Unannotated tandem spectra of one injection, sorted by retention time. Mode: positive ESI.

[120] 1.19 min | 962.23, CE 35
m/e = 736.6732 857.3469 949.8384
I = 345 343 1000

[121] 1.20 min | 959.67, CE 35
m/e = 577.8943
I = 1000

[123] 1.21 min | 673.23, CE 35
m/e = 652.4669
I = 1000

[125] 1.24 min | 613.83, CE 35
m/e = 375.7429
I = 1000

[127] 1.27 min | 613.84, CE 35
m/e = 178.2235
I = 1000

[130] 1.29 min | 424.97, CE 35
m/e = 317.0533
I = 1000

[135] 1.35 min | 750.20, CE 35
m/e = 643.9678
I = 1000

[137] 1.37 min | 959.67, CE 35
m/e = 268.1180 757.1042
I = 1000 906

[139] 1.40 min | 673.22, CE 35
m/e = 320.3070
I = 1000

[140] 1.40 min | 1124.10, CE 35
m/e = 302.8419 597.1724
I = 1000 270

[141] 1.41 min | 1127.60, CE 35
m/e = 514.2561 744.7259
I = 395 1000

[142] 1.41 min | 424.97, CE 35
m/e = 244.7280 260.3508 339.5499
I = 916 588 1000

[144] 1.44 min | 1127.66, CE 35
m/e = 500.0156 595.3420 882.0022
I = 1000 634 862

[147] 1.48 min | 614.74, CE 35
m/e = 427.2404
I = 1000

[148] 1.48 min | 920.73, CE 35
m/e = 392.7963
I = 1000

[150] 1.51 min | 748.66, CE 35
m/e = 666.4100
I = 1000

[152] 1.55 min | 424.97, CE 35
m/e = 219.5769
I = 1000

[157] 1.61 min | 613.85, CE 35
m/e = 187.0431 525.4832
I = 828 1000

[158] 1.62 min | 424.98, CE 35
m/e = 337.1016
I = 1000

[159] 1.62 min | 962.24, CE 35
m/e = 268.7243 519.7576
I = 1000 209

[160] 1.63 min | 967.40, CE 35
m/e = 263.9062 631.6956
I = 1000 771

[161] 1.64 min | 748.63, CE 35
m/e = 392.7913 705.8508
I = 848 1000

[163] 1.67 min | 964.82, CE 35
m/e = 621.4744 782.3476 922.6359
I = 196 1000 990

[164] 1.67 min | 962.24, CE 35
m/e = 272.8024 630.3954 775.2672 872.6061
I = 1000 730 335 429

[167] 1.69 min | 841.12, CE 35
m/e = 257.8328 365.0148
I = 1000 327

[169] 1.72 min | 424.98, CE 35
m/e = 423.4344
I = 1000

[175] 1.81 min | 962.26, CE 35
m/e = 292.0331
I = 1000

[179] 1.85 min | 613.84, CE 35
m/e = 192.2135 246.6079
I = 599 1000

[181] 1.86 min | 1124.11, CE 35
m/e = 1106.1708
I = 1000

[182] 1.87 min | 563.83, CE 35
m/e = 170.7030 173.9870
I = 1000 913

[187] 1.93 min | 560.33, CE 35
m/e = 196.1426 238.5327 346.8054 435.7764
I = 1000 680 855 574

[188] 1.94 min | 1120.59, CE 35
m/e = 299.3546 623.7590 1048.0348
I = 801 1000 769

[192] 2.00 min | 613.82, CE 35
m/e = 164.4895 359.6540
I = 612 1000

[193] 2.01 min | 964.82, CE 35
m/e = 945.1995
I = 1000

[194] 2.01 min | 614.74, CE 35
m/e = 197.1390
I = 1000

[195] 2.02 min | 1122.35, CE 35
m/e = 764.7798
I = 1000

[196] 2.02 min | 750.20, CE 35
m/e = 461.9761
I = 1000

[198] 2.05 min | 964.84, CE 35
m/e = 462.6257 686.6315
I = 385 1000

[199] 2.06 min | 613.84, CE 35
m/e = 235.6724 609.4861
I = 396 1000

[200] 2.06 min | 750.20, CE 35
m/e = 410.3652 535.7812 588.4798 711.6223
I = 400 1000 492 595

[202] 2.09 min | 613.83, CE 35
m/e = 521.7944
I = 1000

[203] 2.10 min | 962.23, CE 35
m/e = 638.4483
I = 1000

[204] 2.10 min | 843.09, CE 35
m/e = 272.3389
I = 1000

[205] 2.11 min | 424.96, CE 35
m/e = 152.9966 178.7787 280.9958
I = 1000 667 416

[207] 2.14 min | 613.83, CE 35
m/e = 240.5149
I = 1000

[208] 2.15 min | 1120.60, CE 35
m/e = 446.9297 471.3782 654.8590 713.9883
I = 421 736 1000 200

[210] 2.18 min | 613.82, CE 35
m/e = 227.7046
I = 1000

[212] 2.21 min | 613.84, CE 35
m/e = 385.8464 424.9076 455.4144
I = 1000 892 154

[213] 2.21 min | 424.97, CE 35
m/e = 292.8783 338.8562
I = 1000 305

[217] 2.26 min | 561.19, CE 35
m/e = 199.2274 459.6008
I = 153 1000

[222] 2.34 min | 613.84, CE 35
m/e = 228.7081
I = 1000

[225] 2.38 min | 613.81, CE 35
m/e = 218.8128 307.8589
I = 310 1000

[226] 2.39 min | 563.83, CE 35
m/e = 172.1399
I = 1000

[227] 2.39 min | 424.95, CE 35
m/e = 252.5758
I = 1000

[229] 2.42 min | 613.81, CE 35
m/e = 314.4715 341.6204 542.9825
I = 870 1000 922

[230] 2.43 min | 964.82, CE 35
m/e = 774.7226 874.3116
I = 679 1000

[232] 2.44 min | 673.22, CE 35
m/e = 470.1525
I = 1000

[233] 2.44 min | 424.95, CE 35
m/e = 230.4293 235.7041
I = 275 1000

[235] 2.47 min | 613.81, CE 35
m/e = 268.7868
I = 1000

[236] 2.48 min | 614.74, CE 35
m/e = 218.1581 297.0143 302.3217
I = 654 782 1000

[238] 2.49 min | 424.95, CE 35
m/e = 215.8038 259.0769 368.4476
I = 208 1000 196

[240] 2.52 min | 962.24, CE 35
m/e = 353.4404
I = 1000

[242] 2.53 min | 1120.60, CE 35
m/e = 912.7275
I = 1000

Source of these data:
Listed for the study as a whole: food metagenome, blank sample
MS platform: LTQ-FT (Thermo Fisher Scientific)
Sample: organism: food metagenome; food: Natto
Title: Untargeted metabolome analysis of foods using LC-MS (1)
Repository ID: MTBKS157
